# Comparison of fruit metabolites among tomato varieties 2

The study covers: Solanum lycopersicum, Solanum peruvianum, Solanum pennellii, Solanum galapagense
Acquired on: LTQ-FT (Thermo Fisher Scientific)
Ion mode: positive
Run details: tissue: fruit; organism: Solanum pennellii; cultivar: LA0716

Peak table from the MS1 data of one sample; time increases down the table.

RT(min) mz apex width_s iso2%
19.35 304.249 1.5e5 6 -
19.38 609.271 5.8e4 35 -
19.38 469.355 1.8e4 18 -
19.41 654.303 1.4e5 8 -
19.44 693.336 1.6e4 11 -
19.47 445.135 4.0e4 7 -
19.50 594.391 1.1e5 7 -
19.50 420.224 1.0e5 7 -
19.50 432.348 6.7e4 12 -
19.50 296.268 4.5e4 11 -
19.50 594.419 2.1e4 12 -
19.53 525.770 1.4e5 7 -
19.53 534.293 1.3e5 6 -
19.53 826.425 1.1e5 7 -
19.53 549.790 9.2e4 7 -
19.53 535.287 6.5e4 6 -
19.53 652.409 5.4e4 12 -
19.53 249.206 3.3e4 22 -
19.56 387.202 7.2e4 6 -
19.56 610.213 1.2e4 20 -
19.59 1066.552 1.7e5 6 -
19.59 592.387 1.3e5 12 -
19.59 142.098 7.3e4 48 -
19.59 534.268 3.7e4 10 -
19.59 235.183 2.9e4 15 -
19.63 1048.543 4.3e4 14 -
19.63 266.233 2.3e4 14 -
19.66 561.773 6.0e4 19 -
19.66 669.409 4.3e4 14 -
19.70 666.391 1.4e5 6 -
19.70 339.110 8.7e4 10 -
19.70 325.114 3.9e4 22 -
19.73 619.213 1.0e5 10 -
19.76 295.104 1.8e5 11 -
19.76 613.412 1.6e5 12 -
19.76 458.161 6.7e4 8 -
19.76 1068.484 5.5e4 16 -
19.80 535.299 1.5e5 12 -
19.80 432.352 1.4e5 10 -
19.80 450.359 7.4e4 10 -
19.80 524.772 6.5e4 14 -
19.80 457.166 5.5e4 18 -
19.80 619.196 2.5e4 15 -
19.84 668.396 3.3e4 18 -
19.87 1052.579 4.1e4 8 -
19.90 946.522 1.6e5 7 -
19.90 571.284 1.4e5 8 -
19.90 526.278 9.4e4 5 -
19.90 594.389 8.9e4 14 -
19.90 490.353 6.6e4 7 -
19.93 814.475 1.8e5 7 -
19.93 488.765 1.3e5 7 -
20.00 563.283 1.1e5 8 -
20.00 534.282 4.5e4 14 -
20.03 610.281 2.0e4 16 -
20.06 701.376 1.8e5 5 -
20.06 902.504 4.9e4 12 -
20.08 594.418 1.5e5 8 -
20.08 295.104 1.2e5 6 -
20.08 459.761 1.0e5 8 -
20.08 1050.605 9.4e4 8 -
20.08 1052.545 9.0e4 6 -
20.08 444.751 7.0e4 6 -
20.08 701.034 6.4e4 10 -
20.08 432.343 4.8e4 8 -
20.11 595.401 1.7e5 8 -
20.11 888.511 1.7e5 10 -
20.11 918.522 1.5e5 10 -
20.11 1221.347 1.3e5 6 -
20.11 534.290 4.5e4 8 -
20.11 612.142 4.0e4 6 -
20.11 831.334 4.0e4 6 -
20.11 810.891 2.0e4 14 -
20.14 218.103 5.7e4 7 -
20.17 535.278 9.5e4 10 -
20.20 236.185 4.3e4 29 -
20.23 309.155 9.9e4 9 -
20.23 524.773 7.0e4 7 -
20.23 518.284 3.6e4 9 -
20.25 592.387 8.1e4 9 -
20.25 142.098 8.0e4 25 -
20.25 369.119 5.8e4 7 -
20.25 1049.544 4.4e4 7 -
20.25 266.233 2.2e4 18 -
20.28 378.032 4.2e4 20 -
20.28 668.404 3.8e4 12 -
20.28 540.614 3.5e4 11 -
20.28 249.206 2.9e4 12 -
20.28 1101.706 2.8e4 18 -
20.31 578.408 1.3e5 11 -
20.31 532.787 4.5e4 6 -
20.31 609.270 2.9e4 23 -
20.31 540.786 2.1e4 13 -
20.31 810.399 1.3e4 13 -
20.34 810.423 1.6e5 23 -
20.34 380.034 8.9e4 16 -
20.34 886.522 3.2e4 7 -
20.37 1032.553 4.9e4 9 -
20.37 611.289 1.7e4 16 -
20.40 337.187 1.4e5 7 -
